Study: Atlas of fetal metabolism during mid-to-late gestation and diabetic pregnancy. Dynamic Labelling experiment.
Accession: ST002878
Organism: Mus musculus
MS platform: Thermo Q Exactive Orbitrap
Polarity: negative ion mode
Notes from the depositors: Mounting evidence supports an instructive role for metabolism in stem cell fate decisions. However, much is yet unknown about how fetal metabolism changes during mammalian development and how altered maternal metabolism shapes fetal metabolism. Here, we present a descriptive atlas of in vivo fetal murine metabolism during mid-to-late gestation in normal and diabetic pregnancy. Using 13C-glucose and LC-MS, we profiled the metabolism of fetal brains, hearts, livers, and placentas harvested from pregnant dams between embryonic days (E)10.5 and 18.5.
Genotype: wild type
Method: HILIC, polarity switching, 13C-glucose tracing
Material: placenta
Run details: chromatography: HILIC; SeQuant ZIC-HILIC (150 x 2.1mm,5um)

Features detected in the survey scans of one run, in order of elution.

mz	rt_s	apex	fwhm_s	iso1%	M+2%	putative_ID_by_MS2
485.2807	96	1.4e7	12	33	6
303.2318	99	3.4e6	9	23	-
327.2317	99	2.5e6	9	23	-
311.1676	99	7.7e5	12	-	-
325.1831	99	6.4e5	12	-	-
265.1470	99	6.1e5	12	-	-
885.5464	99	6.1e5	12	46	-
329.2474	99	3.4e5	9	-	-
297.1518	99	3.2e5	15	-	-
297.2787	99	2.7e5	9	-	-
339.1987	99	2.6e5	12	-	-
395.3878	99	2.4e5	12	-	-
305.2476	99	2.3e5	9	-	-
227.2004	102	4.8e8	12	15	1
255.2320	102	2.5e7	12	17	2
283.2633	102	9.5e6	12	20	-
281.2477	102	5.7e6	12	20	-
279.2320	102	4.6e6	12	18	-
447.1326	102	2.1e6	12	19	-
253.2162	102	1.4e6	12	-	-
213.1848	102	1.4e6	9	-	-
241.2162	102	1.1e6	12	-	-
269.2478	102	5.3e5	12	-	-
106.0396	102	5.2e5	22	-	-
277.2159	102	2.6e5	12	-	-
83.0236	102	2.6e5	12	-	-
297.2424	102	2.4e5	12	-	-
269.2113	102	2.1e5	12	-	-
199.1691	105	2.9e6	12	11	-
185.1533	105	1.1e6	9	-	-
842.5522	105	6.9e5	16	53	27
346.1758	105	4.1e5	12	-	-
248.0789	105	2.8e5	9	-	-
227.1651	105	2.4e5	12	-	-
866.5523	105	2.2e5	13	-	-
792.5374	105	2.1e5	13	-	-
280.2635	108	4.3e7	9	20	2
278.2480	108	5.1e6	13	19	-
254.2479	108	3.1e6	13	-	-
619.2864	108	1.5e6	10	34	-	LPI 20:4, C29H49O12P [M-H]-
282.2792	108	1.3e6	13	21	-
171.1376	108	1.3e6	13	10	-
763.5580	108	9.9e5	13	49	13
292.2272	108	6.6e5	13	-	-
599.3180	108	4.7e5	10	-	-
818.5527	108	4.5e5	16	49	-
205.1586	108	3.9e5	13	-	-
820.5674	108	3.2e5	13	50	-
870.5838	108	2.7e5	16	60	24
761.5424	108	2.5e5	13	51	-
294.2428	108	2.2e5	10	-	-
157.1219	111	2.6e6	13	9	-
314.2691	111	1.3e6	10	-	-
312.2534	111	1.2e6	13	-	-
201.0214	111	9.2e5	10	-	-
480.3078	111	7.7e5	10	-	-
436.2817	111	7.2e5	10	-	-
135.0436	111	5.2e5	13	-	-
165.0393	111	2.2e5	13	-	-
310.2379	111	2.2e5	13	-	-
556.3234	114	8.8e6	10	29	-
584.3548	114	4.2e6	13	29	-
409.2346	114	3.4e6	10	-	-
199.0058	114	3.2e6	13	-	-
143.1063	114	2.4e6	13	-	-
328.2482	114	1.6e6	13	-	-
437.2659	114	1.3e6	13	22	-
582.3393	114	1.3e6	13	-	-
604.3235	114	1.2e6	13	-	-
452.2767	114	5.9e5	13	-	-
343.1900	114	4.2e5	13	-	-
119.0487	114	2.7e5	10	-	-
361.2008	118	1.7e6	10	-	-
129.0906	118	1.6e6	13	-	-
345.2058	118	5.3e5	13	-	-
187.0057	118	5.3e5	10	-	-
170.1172	118	3.5e5	19	-	-
171.1012	118	3.4e5	13	-	-
129.0543	121	5.7e6	10	-	-
199.1440	121	4.4e6	13	-	-
115.0750	121	2.0e6	13	-	-
202.1072	121	1.6e6	10	-	-
514.2823	121	8.3e5	10	-	-
483.1145	121	2.8e5	13	-	-
190.0530	124	1.5e6	13	-	-
186.1122	124	8.6e5	13	-	-
201.1232	124	8.0e5	10	9	-
188.0915	124	4.3e5	13	-	-
112.9841	124	4.1e5	16	-	-
194.9046	124	2.4e5	39	-	-
231.1338	127	2.8e5	23	-	-
172.9565	127	2.7e5	91	-	-
172.9900	131	6.9e6	10	6	4
94.9792	134	1.5e6	51	-	-
148.9994	137	3.8e5	13	-	-
121.0280	143	5.8e6	13	7	-
134.0457	143	3.3e5	26	6	-
117.0543	147	4.5e5	42	5	-
188.9850	150	5.2e5	10	-	-
210.0066	160	3.4e5	29	6	-
194.0116	163	4.8e5	33	8	4
204.0654	189	7.7e5	19	11	-
217.1182	192	3.4e5	43	10	-
189.0326	195	5.1e5	42	6	5
212.0011	199	3.1e6	13	8	4
111.0185	199	1.6e6	19	5	-
87.0073	202	3.2e5	26	9	-
155.0448	205	2.2e5	42	6	-
94.9792	212	1.6e6	75	-	-
110.9743	215	3.5e5	13	-	-
134.0457	215	3.4e5	42	6	-
218.1023	218	2.0e6	58	9	-
189.0028	218	7.7e5	19	6	-
117.0179	218	3.8e5	19	4	-
92.0330	221	8.2e5	10	-	-
166.0166	224	5.5e6	26	5	4
89.0228	224	5.4e6	13	-	-
130.0495	224	2.9e5	45	6	-
94.9792	231	1.8e6	19	-	-
181.0493	231	1.8e6	22	11	-
196.0272	231	7.3e5	29	6	4
190.0707	234	4.2e5	45	13	-
112.0502	234	2.4e5	26	-	-
178.0165	234	2.3e5	23	-	-
89.0229	237	9.9e7	10	0	1
111.0185	237	4.2e5	29	-	-
258.9201	237	2.3e5	145	-	-
243.0611	237	2.2e5	29	-	-
103.0386	241	1.0e6	48	-	-
92.0329	244	5.9e7	16	0	1
90.0263	244	1.7e7	13	0	2
164.0703	244	6.0e6	23	11	-
147.0437	244	4.2e5	23	13	-
269.9781	244	2.3e5	29	-	-
89.0229	247	1.7e8	16	0	7
90.0263	247	1.7e7	23	0	2
270.9745	247	9.5e5	26	-	-
87.0074	247	6.8e5	29	9	29
288.9850	247	2.5e5	26	-	-
273.9847	247	2.3e5	26	-	-
89.0229	253	1.5e8	13	0	8
92.0329	253	5.7e7	16	0	-
187.0406	257	3.1e7	26	19	12
190.0506	257	1.8e7	26	10	5	C10H8NO3-
186.0442	257	7.7e6	26	12	76
189.0542	257	4.2e6	26	8	43
221.0110	257	2.8e6	13	16	11
193.0608	257	2.5e6	26	-	-
135.0297	257	2.3e6	22	5	-
224.0212	257	1.6e6	13	8	-
115.0190	257	7.2e5	26	-	-
192.0641	257	4.9e5	26	-	-
298.9886	257	3.3e5	13	-	-
317.1243	260	3.2e5	29	18	-
142.0859	260	2.4e5	29	-	-
193.0704	263	1.2e6	29	8	-
217.0818	263	8.7e5	35	18	13
226.0821	263	2.7e5	29	15	-
152.0008	266	3.9e6	22	3	4
220.0918	266	2.2e5	35	12	-
207.0762	273	2.7e5	16	10	-
144.0440	273	2.6e5	19	-	-
146.0596	273	2.3e5	22	-	-
130.0858	276	2.1e7	38	7	-
94.9791	276	2.0e6	47	-	-
128.0339	279	1.1e7	19	6	2
160.0601	279	1.3e6	19	6	-
111.0185	279	4.5e5	22	14	3
196.0714	279	3.0e5	28	8	-
169.0969	282	1.8e6	35	8	-
159.0760	282	6.3e5	22	6	-
267.0726	285	5.1e6	28	11	2
184.0965	285	1.4e6	25	9	-
116.0702	288	1.1e7	28	5	-
178.0707	288	1.5e6	28	6	-
187.0711	288	4.1e5	31	11	-
102.0546	288	2.8e5	35	-	-
146.0444	291	4.7e6	22	5	1
74.0233	291	3.5e5	22	-	-
98.0233	291	2.1e5	28	-	-
148.0423	294	7.4e6	19	5	4
116.0339	294	7.3e5	22	5	-
189.0867	294	4.0e5	28	7	-
94.9792	298	2.0e6	19	-	-
189.0391	298	1.0e6	16	8	-
142.9971	298	3.0e5	16	-	-
173.0077	298	2.4e5	19	-	-
203.0813	301	5.1e6	19	11	1
124.9900	301	3.0e6	19	2	4
225.0634	304	4.3e5	13	10	-
203.0663	304	2.4e5	22	9	-
163.0599	310	8.9e5	26	6	-
172.9566	310	4.7e5	53	-	-
154.9459	310	3.6e5	49	-	-
129.0179	317	4.0e6	20	5	1
191.0185	317	2.6e6	20	6	1
372.9693	317	7.4e5	23	14	6
294.9924	317	5.8e5	23	5	3
151.0247	324	4.3e6	20	5	5
146.0808	324	2.1e5	20	-	-
166.0530	327	4.2e6	93	-	-
94.9792	327	2.1e6	33	-	-
243.0613	327	1.2e6	24	9	2
116.0702	330	1.0e7	20	6	-
152.9944	330	8.6e5	20	3	-
170.9955	334	3.4e5	46	-	-
139.0056	334	2.2e5	40	-	-
105.0179	340	2.6e5	16	8	-
216.0978	344	2.3e5	26	10	-
282.0835	347	8.8e5	23	12	2
114.0546	350	6.8e6	23	6	1
300.0385	350	1.7e6	36	9	4
151.0598	350	4.4e5	20	6	-
88.0390	350	3.8e5	19	-	-
175.0711	350	3.6e5	26	7	-
168.0765	350	3.5e5	20	6	-
259.1291	350	2.4e5	46	9	-
226.9953	353	6.2e5	16	5	33
383.1211	353	5.8e5	13	-	-
391.1531	353	4.1e5	16	16	-
202.0473	353	4.1e5	16	-	-
205.0817	353	2.7e5	25	8	-
354.0305	353	2.3e5	13	-	-
180.0653	357	7.1e6	16	9	-
94.9792	357	2.2e6	26	-	-
341.1704	357	1.0e6	16	16	-
187.1075	357	3.7e5	19	9	-
295.0831	357	2.6e5	13	-	-
101.0230	360	5.0e6	9	-	-
139.0418	363	3.5e5	19	-	-
138.0385	363	2.7e5	19	-	-
225.0368	363	2.4e5	24	-	-
173.0078	369	3.7e6	33	6	1
169.0968	369	1.0e6	21	9	-
76.9686	369	4.8e5	153	-	-
584.3378	369	2.6e5	18	26	-
423.2333	369	2.6e5	18	18	-
133.0128	369	2.2e5	26	-	-
101.0230	372	1.1e7	11	4	1
222.0972	372	3.6e6	21	8	1
94.9792	372	2.4e6	30	-	-
262.1287	372	2.3e6	21	11	1
164.0373	372	1.0e6	12	-	-
73.0281	372	8.9e5	21	3	-
111.0185	372	8.8e5	21	5	-
287.0512	372	7.8e5	21	11	-
160.0965	372	7.3e5	21	8	-
544.3067	372	6.0e5	18	25	5
83.0124	372	4.7e5	21	4	-
80.9154	372	3.5e5	14	-	-
71.0124	372	3.2e5	30	-	-
78.9174	372	3.0e5	14	-	-
103.0022	372	2.8e5	15	-	-
163.0233	372	2.4e5	18	-	-
542.3274	372	2.4e5	21	29	-
173.0918	375	3.0e6	14	7	-
158.1173	375	2.2e6	24	8	-
99.0437	375	5.7e5	24	5	-
142.9971	378	1.8e6	33	5	1
144.1015	378	2.8e5	23	8	-
518.2830	378	2.2e5	14	-	-
146.0808	380	2.4e6	14	5	-
279.0520	380	1.9e6	11	-	-
196.0733	380	1.6e6	15	7	31
278.0556	380	4.1e5	11	-	-
323.0779	380	4.1e5	14	18	7
303.0572	380	3.1e5	9	-	-
102.0546	380	2.7e5	24	-	-
124.0136	380	2.3e5	12	-	-
167.0196	383	3.0e7	15	5	1
135.0284	383	1.4e7	18	4	1
335.0485	383	1.5e6	12	11	-
211.0001	383	7.0e5	15	7	-
325.0935	383	6.5e5	12	14	-
168.0171	383	3.7e5	15	-	-
75.0073	383	2.7e5	24	-	-
149.0441	383	2.6e5	15	-	-
245.0422	386	4.6e6	15	7	2
246.0561	386	9.5e5	15	7	46
99.0073	386	8.2e5	15	4	-
179.0548	386	6.8e5	19	-	-
208.9846	386	5.9e5	24	7	34
174.0394	386	5.5e5	15	-	-
239.0025	386	4.5e5	12	-	-
226.0113	386	4.3e5	18	7	35
117.0179	386	3.1e5	18	-	-
96.9683	386	2.5e5	18	-	-
226.9954	390	5.0e6	15	6	32
157.0354	390	2.5e6	12	4	-
129.0179	390	2.0e6	44	-	-
145.0128	390	1.5e6	19	5	-
217.0473	390	1.2e6	15	10	36
111.0073	390	6.4e5	29	5	-
92.9266	390	5.9e5	12	-	-
208.9334	390	5.8e5	12	-	-
258.9201	390	5.6e5	12	-	-
196.0637	390	5.0e5	15	-	-
94.9236	390	4.3e5	12	-	-
312.9074	390	4.3e5	12	-	-
276.9307	390	4.0e5	12	-	-
285.0446	390	3.8e5	12	-	-
114.0294	390	3.7e5	12	-	-
87.0073	390	3.5e5	19	-	-
85.0281	390	3.2e5	62	-	-
330.9179	390	3.0e5	12	-	-
210.9304	390	2.7e5	12	-	-
232.9235	390	2.5e5	16	-	-
134.8932	390	2.2e5	15	-	-
181.0704	393	1.2e6	19	9	3
197.8067	393	8.3e5	10	-	-
195.8097	393	6.5e5	10	-	-
139.9831	393	4.5e5	16	-	-
172.9565	396	2.2e5	20	-	-
181.0276	399	6.1e5	19	-	-
242.0330	402	2.6e6	13	-	-
170.9955	402	4.3e5	38	-	-
280.1029	402	4.0e5	13	24	14
286.1231	402	2.1e5	13	-	-
118.0496	406	9.0e6	16	4	-
617.2024	406	2.8e6	10	25	-
87.0073	406	1.5e6	19	3	-
290.0874	406	1.4e6	13	13	-
170.0444	406	9.3e5	16	8	-
639.1844	406	5.4e5	13	-	-
449.1374	406	5.4e5	13	-	-
259.0903	406	3.8e5	13	-	-
119.0335	406	3.5e5	19	-	-
298.1134	406	3.3e5	19	26	-
189.0028	406	3.1e5	23	-	-
500.1242	406	3.1e5	16	-	-
412.0711	406	2.7e5	13	-	-
74.0233	406	2.6e5	13	-	-
519.1844	406	2.5e5	16	24	-
139.0056	406	2.4e5	35	-	-
220.0815	406	2.4e5	16	-	-
490.0481	406	2.3e5	16	21	-
72.0077	406	2.1e5	16	-	-
308.0977	409	2.7e7	16	12	2
399.0936	409	4.9e6	13	15	-
512.1407	409	1.5e6	13	-	-
398.0973	409	1.3e6	9	-	-
299.0237	409	1.2e6	16	-	-
377.0007	409	7.1e5	13	14	-
504.1553	409	7.0e5	13	-	-
201.0699	409	6.9e5	16	5	-
443.1196	409	6.3e5	13	-	-
322.0940	409	5.1e5	13	-	-
195.0403	409	4.7e5	16	-	-
395.0622	409	3.7e5	13	-	-
496.1460	409	3.0e5	19	39	-
298.0275	409	2.9e5	16	-	-
330.0795	409	2.7e5	16	-	-
413.0730	409	2.3e5	13	-	-
195.0497	412	6.6e7	16	7	1
383.0986	412	3.2e6	16	28	17
389.1190	412	1.7e6	16	7	3
177.0391	412	1.2e6	16	7	-
382.1026	412	8.5e5	16	-	-
198.0599	412	5.4e5	16	20	16
386.1085	412	4.8e5	16	25	-
388.1244	412	3.5e5	16	-	-
211.0001	412	2.4e5	13	-	-
154.0607	415	1.9e7	13	6	-
331.0707	415	3.0e6	13	10	4
165.0390	415	1.8e6	16	4	-
288.1192	415	7.0e5	13	-	-
272.0880	415	6.7e5	13	-	-
176.0427	415	3.0e5	13	-	-
137.0342	415	2.6e5	16	-	-
411.1637	415	2.5e5	9	-	-
110.0709	415	2.5e5	13	-	-
283.0289	415	2.2e5	23	27	-
427.1245	415	2.2e5	16	28	-
215.0316	418	9.8e5	19	21	33
433.1117	418	9.4e5	15	15	-
242.0788	418	8.9e5	24	6	-
221.0517	418	5.2e5	19	-	-
376.1339	418	2.7e5	18	-	-
71.0124	418	2.6e5	28	-	-
118.0397	418	2.6e5	28	-	-
373.1238	422	1.9e6	18	25	16
367.1035	422	1.8e6	18	-	-
130.0495	422	1.4e6	18	-	-
231.0975	422	8.6e5	15	-	-
368.1064	422	7.3e5	18	-	-
142.9971	422	6.1e5	18	-	-
369.1094	422	5.6e5	18	-	-
370.1134	422	5.4e5	18	37	24
379.1442	422	5.0e5	18	-	-
366.1075	422	4.8e5	18	-	-
387.1637	422	4.7e5	22	17	-
372.1294	422	4.0e5	18	-	-
294.0278	425	5.3e5	16	-	-
226.0474	425	4.9e5	22	-	-
316.0331	425	4.3e5	15	-	-
152.9944	425	3.4e5	25	-	-
304.0696	425	2.4e5	15	-	-
124.0058	428	3.1e8	15	2	5
88.0389	428	1.3e7	15	5	2
249.0210	428	6.4e6	15	4	9
